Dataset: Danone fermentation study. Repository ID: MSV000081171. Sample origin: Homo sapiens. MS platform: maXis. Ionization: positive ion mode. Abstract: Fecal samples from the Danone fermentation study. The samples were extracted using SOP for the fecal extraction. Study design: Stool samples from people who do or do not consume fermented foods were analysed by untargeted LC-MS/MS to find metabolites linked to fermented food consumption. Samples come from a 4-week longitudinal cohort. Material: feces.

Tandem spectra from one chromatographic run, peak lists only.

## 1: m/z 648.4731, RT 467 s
# Mass	intensity
646.457	91
645.449	174
641.904	120
407.293	81
338.108	203
337.103	999
337.031	83
267.006	76
262.196	72
233.181	96
204.152	91
194.060	75
175.133	485
117.089	444

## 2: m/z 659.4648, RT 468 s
# Mass	intensity
657.439	246
648.916	141
643.450	206
564.388	108
505.347	127
273.190	113
233.170	216
215.147	227
186.127	596
175.133	410
157.094	152
117.091	999
99.079	230
77.061	108

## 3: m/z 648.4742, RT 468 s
# Mass	intensity
646.453	98
645.392	87
338.110	93
337.103	999
291.219	123
233.178	315
204.148	84
177.117	106
176.140	107
175.130	234
146.110	77
133.082	96
117.092	538
108.084	87

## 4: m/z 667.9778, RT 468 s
# Mass	intensity
667.974	229
666.442	257
666.000	78
665.433	999
659.465	110
402.290	73
401.286	143
365.136	299
357.263	135
313.240	78
244.166	160
215.144	115
175.132	203
117.091	322

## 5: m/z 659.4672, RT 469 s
# Mass	intensity
659.468	131
643.450	209
371.239	133
291.213	183
273.188	171
244.167	212
233.176	241
215.145	712
186.125	634
175.134	473
157.104	143
118.093	131
117.091	999
99.080	156

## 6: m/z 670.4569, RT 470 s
# Mass	intensity
670.456	999
668.483	72
667.973	89
667.514	58
447.286	49
365.130	36
360.251	30
325.199	34
273.187	37
215.145	32
186.124	66
175.134	34
117.089	92
81.032	34

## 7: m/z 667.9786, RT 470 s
# Mass	intensity
667.974	438
666.445	377
665.499	114
665.438	999
505.326	123
365.134	148
357.261	174
331.214	124
325.202	172
313.235	174
233.176	168
186.126	238
175.132	213
117.090	257

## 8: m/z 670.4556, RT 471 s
# Mass	intensity
670.457	999
668.483	90
667.975	99
667.418	33
659.964	28
659.466	27
325.196	34
273.185	37
244.167	44
233.177	42
215.142	66
186.126	56
175.133	34
117.091	74

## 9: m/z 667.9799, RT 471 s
# Mass	intensity
667.984	195
666.435	278
665.439	999
659.457	120
563.370	114
401.283	131
365.137	200
357.260	169
233.173	141
215.148	183
186.123	258
175.131	210
117.089	319
99.082	141

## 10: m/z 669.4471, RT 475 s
# Mass	intensity
669.445	999
667.511	75
667.444	137
666.438	192
577.314	60
457.264	62
407.202	262
365.137	164
325.198	190
273.188	131
215.147	102
175.133	67
117.093	78
115.077	100

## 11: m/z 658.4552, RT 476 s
# Mass	intensity
445.288	279
243.164	240
233.180	279
215.147	279
214.142	430
186.125	532
185.119	503
175.132	624
117.090	703
116.076	250
115.074	999
99.081	421
87.042	256
81.031	723

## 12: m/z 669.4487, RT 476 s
# Mass	intensity
669.450	999
667.467	149
667.377	71
666.974	64
666.445	175
445.290	55
365.136	238
325.199	171
302.207	50
271.085	59
215.020	66
186.125	67
115.076	65
81.030	77

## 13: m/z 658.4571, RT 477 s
# Mass	intensity
643.447	288
503.327	235
435.199	324
387.240	255
244.165	413
243.163	579
233.176	293
214.137	489
185.115	999
175.134	413
117.092	604
115.075	810
99.081	504
81.031	436

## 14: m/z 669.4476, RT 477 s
# Mass	intensity
669.450	999
667.468	108
666.991	65
666.435	186
666.353	60
659.467	46
658.959	58
365.139	194
325.201	85
233.172	53
215.020	60
186.125	51
185.113	86
117.092	77

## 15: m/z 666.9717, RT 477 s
# Mass	intensity
666.964	127
665.438	999
665.353	109
664.443	91
663.959	95
663.463	95
505.328	67
447.309	107
401.285	72
365.136	124
357.262	269
313.236	67
273.193	103
99.078	88

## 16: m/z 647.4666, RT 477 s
# Mass	intensity
647.464	306
645.475	324
644.468	201
644.395	183
338.106	157
337.105	999
291.215	254
233.170	146
176.133	173
175.134	682
173.116	146
117.089	424
115.075	340
101.096	154

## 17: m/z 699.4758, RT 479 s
# Mass	intensity
699.480	999
697.506	170
697.454	55
696.995	88
540.460	69
459.315	59
342.770	38
337.113	38
302.207	79
233.173	36
215.144	95
186.125	84
117.088	54
81.031	57

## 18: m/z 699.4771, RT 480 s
# Mass	intensity
699.478	999
697.506	99
696.999	62
688.992	42
688.484	60
505.342	29
447.297	27
244.164	23
233.173	38
215.147	29
186.122	34
175.130	31
133.085	24
117.090	69

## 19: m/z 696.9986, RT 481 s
# Mass	intensity
697.000	999
688.494	246
563.376	185
389.255	278
302.205	211
273.191	190
244.165	235
233.175	222
215.147	317
186.126	240
175.135	380
157.122	243
157.105	280
117.090	647

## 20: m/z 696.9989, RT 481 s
# Mass	intensity
696.999	999
693.424	198
688.487	457
621.427	195
447.295	224
302.213	215
273.185	309
233.180	280
215.146	413
186.122	242
175.134	340
157.122	166
117.089	300
99.079	166

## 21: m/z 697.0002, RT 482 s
# Mass	intensity
697.002	999
679.454	107
621.421	100
505.330	139
447.284	150
429.286	102
389.259	150
331.224	158
311.299	169
215.145	258
186.122	307
175.135	199
117.090	583
81.032	99

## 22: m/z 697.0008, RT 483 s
# Mass	intensity
697.002	999
688.488	408
505.334	331
447.284	298
389.253	396
311.293	310
273.188	619
244.168	672
233.175	473
215.146	274
186.125	432
175.130	480
117.090	437
115.074	358

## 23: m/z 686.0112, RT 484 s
# Mass	intensity
621.420	277
447.292	244
389.251	367
273.191	249
244.169	272
233.175	349
215.145	282
186.123	646
175.131	401
157.104	215
117.090	999
115.073	209
99.080	270
81.031	239

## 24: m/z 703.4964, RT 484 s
# Mass	intensity
703.496	204
701.493	126
700.982	333
700.481	615
699.981	999
699.478	254
365.146	31

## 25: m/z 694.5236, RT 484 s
# Mass	intensity
691.439	517
688.991	557
621.411	999
563.377	972
505.334	795
447.290	999
389.252	849
311.298	666
244.170	550
215.146	911
186.126	992
175.131	958
117.089	938
81.031	652

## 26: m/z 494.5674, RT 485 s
# Mass	intensity
494.566	999
492.052	12
474.323	15
401.456	14
271.280	12
270.319	15
256.212	11
217.196	12
201.163	15
165.123	11
149.131	14
137.122	12
101.058	14
85.099	20

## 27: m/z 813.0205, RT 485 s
# Mass	intensity
813.022	999
810.548	458
810.471	232
810.043	505
489.322	297
447.305	226
429.294	238
401.283	267
367.118	208
365.137	238
328.333	214
260.899	250
184.073	214
161.136	416

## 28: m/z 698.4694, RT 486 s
# Mass	intensity
698.470	999
696.487	105
695.989	217
695.484	213
688.474	144
679.458	112
563.378	124
447.291	97
273.186	111
243.163	149
186.123	97
175.130	169
157.121	94
117.090	199

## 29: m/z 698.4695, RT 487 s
# Mass	intensity
698.467	999
696.487	152
695.992	118
695.481	91
621.416	81
505.331	58
302.211	59
273.186	63
244.167	75
233.176	64
215.141	62
117.090	99
115.075	114
81.031	68

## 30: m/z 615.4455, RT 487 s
# Mass	intensity
615.450	999
613.455	373
613.370	147
611.882	69
481.299	72
425.341	63
333.195	67
261.134	85
225.045	97
223.062	63
207.061	63
204.158	61
199.123	72
80.054	85
